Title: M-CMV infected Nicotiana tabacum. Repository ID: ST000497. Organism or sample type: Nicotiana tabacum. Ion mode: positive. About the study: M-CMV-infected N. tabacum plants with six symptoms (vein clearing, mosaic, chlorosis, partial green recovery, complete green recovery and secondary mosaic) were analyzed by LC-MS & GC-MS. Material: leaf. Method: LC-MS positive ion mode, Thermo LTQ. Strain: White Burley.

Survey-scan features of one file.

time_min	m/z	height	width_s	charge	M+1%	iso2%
5.44	664.7	1.5e4	4	-	-	-
5.44	592.6	1.3e4	10	-	-	-
5.44	737.7	1.2e4	3	-	-	-
5.44	844.7	1.0e4	3	-	-	-
5.44	838.9	9.9e3	7	-	-	-
5.44	357.3	9.1e3	3	-	-	-
5.44	300.3	3.0e4	3	-	-	-
5.44	835.8	2.3e4	5	1	62	-
5.44	390.5	2.3e4	3	-	-	-
5.44	395.5	2.2e4	4	-	-	-
5.44	819.8	1.9e4	5	-	-	-
5.44	95.3	1.9e4	4	-	-	-
5.44	876.8	1.4e4	3	1	79	-
5.44	903.7	1.2e4	3	-	-	-
5.44	913.8	1.1e4	13	-	-	-
5.45	907.9	4.7e4	3	-	-	-
5.45	605.3	3.5e4	2	1	44	-
5.45	882.7	3.0e4	4	-	-	-
5.45	767.7	2.6e4	2	-	-	-
5.45	335.5	1.8e4	3	-	-	-
5.45	409.4	1.8e4	4	-	-	-
5.45	298.4	1.5e4	6	-	-	-
5.45	497.6	1.5e4	2	-	-	-
5.45	826.5	1.5e4	7	-	-	-
5.45	953.3	1.2e4	5	-	-	-
5.45	841.8	1.0e4	3	-	-	-
5.45	812.6	1.0e4	3	-	-	-
5.45	328.4	9.1e3	2	-	-	-
5.46	765.8	2.9e4	3	-	-	-
5.46	817.9	1.8e4	3	-	-	-
5.46	964.6	1.5e4	4	-	-	-
5.46	839.4	1.4e4	5	-	-	-
5.46	348.3	1.2e4	2	-	-	-
5.46	603.9	1.1e4	2	-	-	-
5.46	995.3	1.0e4	3	-	-	-
5.46	258.3	9.8e3	5	-	-	-
5.46	268.3	4.9e4	2	-	-	-
5.46	591.3	3.2e4	2	-	-	-
5.46	853.8	2.6e4	3	-	-	-
5.46	907.2	2.5e4	3	-	-	-
5.46	753.8	1.8e4	3	-	-	-
5.46	877.6	1.5e4	4	-	-	-
5.46	763.6	1.1e4	4	-	-	-
5.47	880.4	3.4e4	2	-	-	-
5.47	863.9	3.1e4	6	-	-	-
5.47	332.2	2.3e4	3	-	-	-
5.47	770.7	1.9e4	3	-	-	-
5.47	719.6	1.8e4	1	-	-	-
5.47	712.3	1.6e4	4	-	-	-
5.47	122.2	1.5e4	2	-	-	-
5.47	752.8	1.4e4	8	-	-	-
5.47	734.2	1.3e4	5	-	-	-
5.47	957.6	9.7e3	3	-	-	-
5.47	853.0	9.7e3	2	-	-	-
5.47	621.6	9.4e3	9	-	-	-
5.47	261.3	9.1e3	20	-	-	-
5.48	321.5	5.2e4	4	-	-	-
5.48	367.4	3.4e4	2	-	-	-
5.48	858.7	1.0e4	5	-	-	-
5.48	369.5	9.2e3	4	-	-	-
5.48	233.3	3.3e4	2	-	-	-
5.48	215.2	2.5e4	2	-	-	-
5.48	231.3	1.9e4	3	-	-	-
5.48	607.3	1.7e4	2	-	-	-
5.48	627.1	1.7e4	2	-	-	-
5.48	320.6	1.6e4	2	-	-	-
5.48	628.0	1.5e4	3	-	-	-
5.48	179.2	1.5e4	2	-	-	-
5.48	682.6	1.2e4	5	-	-	-
5.49	397.3	4.5e4	2	-	-	-
5.49	689.7	2.2e4	2	-	-	-
5.49	314.4	1.6e4	2	-	-	-
5.49	508.4	1.6e4	3	-	-	-
5.49	665.7	1.5e4	2	-	-	-
5.49	513.5	1.4e4	2	-	-	-
5.49	828.6	1.0e4	5	-	-	-
5.50	619.6	4.2e4	2	-	-	-
5.50	695.6	3.7e4	2	-	-	-
5.50	829.8	3.3e4	2	-	-	-
5.50	866.8	2.2e4	3	-	-	-
5.50	831.9	1.2e4	8	-	-	-
5.50	742.4	1.1e4	7	-	-	-
5.50	779.7	4.9e4	2	-	-	-
5.50	618.7	3.7e4	3	-	-	-
5.50	615.7	3.1e4	2	1	56	-
5.50	610.5	3.0e4	4	1	36	-
5.50	620.5	2.8e4	1	-	-	-
5.50	862.8	2.5e4	3	-	-	-
5.50	775.8	2.4e4	5	1	67	-
5.50	846.8	2.1e4	8	-	-	-
5.50	840.6	2.0e4	4	-	-	-
5.50	617.8	1.9e4	4	-	-	-
5.50	777.8	1.6e4	7	1	45	-
5.50	868.5	1.6e4	3	-	-	-
5.50	735.6	1.6e4	2	-	-	-
5.50	901.7	1.4e4	16	-	-	-
5.50	883.0	1.3e4	3	-	-	-
5.50	836.8	1.3e4	3	-	-	-
5.50	854.8	1.2e4	4	-	-	-
5.50	823.8	1.1e4	6	-	-	-
5.50	813.7	1.1e4	5	1	75	-
5.50	825.9	1.0e4	6	-	-	-
5.51	478.4	3.3e4	2	1	30	-
5.51	905.8	3.2e4	5	-	-	-
5.51	679.7	2.7e4	3	-	-	-
5.51	740.4	2.6e4	2	-	-	-
5.51	709.7	2.5e4	3	1	44	-
5.51	500.4	1.9e4	1	-	-	-
5.51	834.5	1.7e4	4	-	-	-
5.51	707.9	1.5e4	4	-	-	-
5.51	764.0	1.3e4	3	-	-	-
5.51	945.7	1.2e4	5	-	-	-
5.51	565.0	1.1e4	5	-	-	-
5.51	675.6	1.1e4	8	-	-	-
5.51	674.3	1.1e4	3	-	-	-
5.51	658.0	1.1e4	5	1	59	-
5.51	857.4	1.0e4	7	-	-	-
5.51	267.3	9.3e3	10	-	-	-
5.51	791.9	9.1e3	6	-	-	-
5.52	393.4	4.5e4	2	1	22	-
5.52	554.1	4.1e4	3	-	-	-
5.52	553.5	2.6e4	3	-	-	-
5.52	728.6	2.2e4	2	-	-	-
5.52	975.6	2.0e4	2	1	37	-
5.52	766.7	1.9e4	3	-	-	-
5.52	833.7	1.9e4	2	-	-	-
5.52	974.8	1.4e4	4	-	-	-
5.52	567.6	1.3e4	5	-	-	-
5.52	727.6	1.2e4	2	-	-	-
5.52	972.1	1.2e4	4	-	-	-
5.52	129.1	1.1e4	17	-	-	-
5.52	555.8	1.1e4	2	-	-	-
5.52	891.8	1.0e4	6	-	-	-
5.52	523.5	9.4e3	3	-	-	-
5.53	685.7	3.4e4	6	-	-	-
5.53	959.5	2.6e4	5	-	-	-
5.53	784.7	2.6e4	5	-	-	-
5.53	590.6	2.4e4	2	-	-	-
5.53	838.7	2.1e4	3	-	-	-
5.53	837.7	2.0e4	4	-	-	-
5.53	789.9	1.9e4	5	-	-	-
5.53	433.5	1.8e4	2	-	-	-
5.53	762.8	1.7e4	6	-	-	-
5.53	818.8	1.5e4	8	-	-	-
5.53	407.4	1.2e4	4	-	-	-
5.53	197.2	1.1e4	12	-	-	-
5.53	912.8	1.0e4	14	-	-	-
5.53	847.9	5.4e4	4	1	65	-
5.53	323.5	5.1e4	2	-	-	-
5.53	673.2	3.9e4	6	-	-	-
5.53	885.1	3.6e4	6	-	-	-
5.53	881.8	3.2e4	9	-	-	-
5.53	546.5	3.1e4	2	-	-	-
5.53	879.8	2.9e4	4	-	-	-
5.53	867.5	2.2e4	5	-	-	-
5.53	428.3	2.1e4	3	-	-	-
5.53	502.5	2.1e4	3	-	-	-
5.53	797.6	2.1e4	8	-	-	-
5.53	642.7	2.0e4	3	-	-	-
5.53	811.6	1.9e4	5	-	-	-
5.53	431.5	1.9e4	5	-	-	-
5.53	458.6	1.9e4	3	-	-	-
5.53	720.4	1.8e4	2	-	-	-
5.53	859.8	1.8e4	6	-	-	-
5.53	791.0	1.7e4	3	-	-	-
5.53	328.4	1.6e4	4	-	-	-
5.53	769.9	1.6e4	5	-	-	-
5.53	983.3	1.5e4	2	1	67	-
5.53	841.8	1.5e4	6	1	80	-
5.53	903.5	1.4e4	2	-	-	-
5.53	690.8	1.4e4	4	-	-	-
5.53	792.8	1.2e4	10	-	-	-
5.53	607.6	1.1e4	5	-	-	-
5.53	663.4	1.0e4	3	-	-	-
5.53	804.6	9.5e3	6	-	-	-
5.54	376.5	3.0e4	3	-	-	-
5.54	783.9	3.0e4	6	-	-	-
5.54	877.9	1.7e4	3	-	-	-
5.54	916.7	1.4e4	4	-	-	-
5.54	730.3	1.2e4	3	-	-	-
5.54	463.5	1.1e4	7	-	-	-
5.55	599.6	4.9e4	4	-	-	-
5.55	815.8	3.1e4	6	1	52	-
5.55	623.7	3.0e4	5	1	56	-
5.55	817.8	2.0e4	3	-	-	-
5.55	925.7	1.8e4	5	-	-	-
5.55	842.2	1.5e4	4	-	-	-
5.55	423.6	1.3e4	9	-	-	-
5.55	414.4	1.2e4	5	-	-	-
5.55	973.8	1.1e4	5	-	-	-
5.55	584.5	4.1e4	4	1	53	-
5.55	761.7	3.5e4	6	-	-	-
5.55	782.8	3.4e4	6	-	-	-
5.55	686.6	3.2e4	4	1	53	-
5.55	582.9	3.1e4	4	-	-	-
5.55	352.3	2.9e4	3	-	-	-
5.55	172.2	2.7e4	2	-	-	-
5.55	689.7	2.5e4	2	-	-	-
5.55	631.7	2.5e4	3	-	-	-
5.55	883.7	2.4e4	9	-	-	-
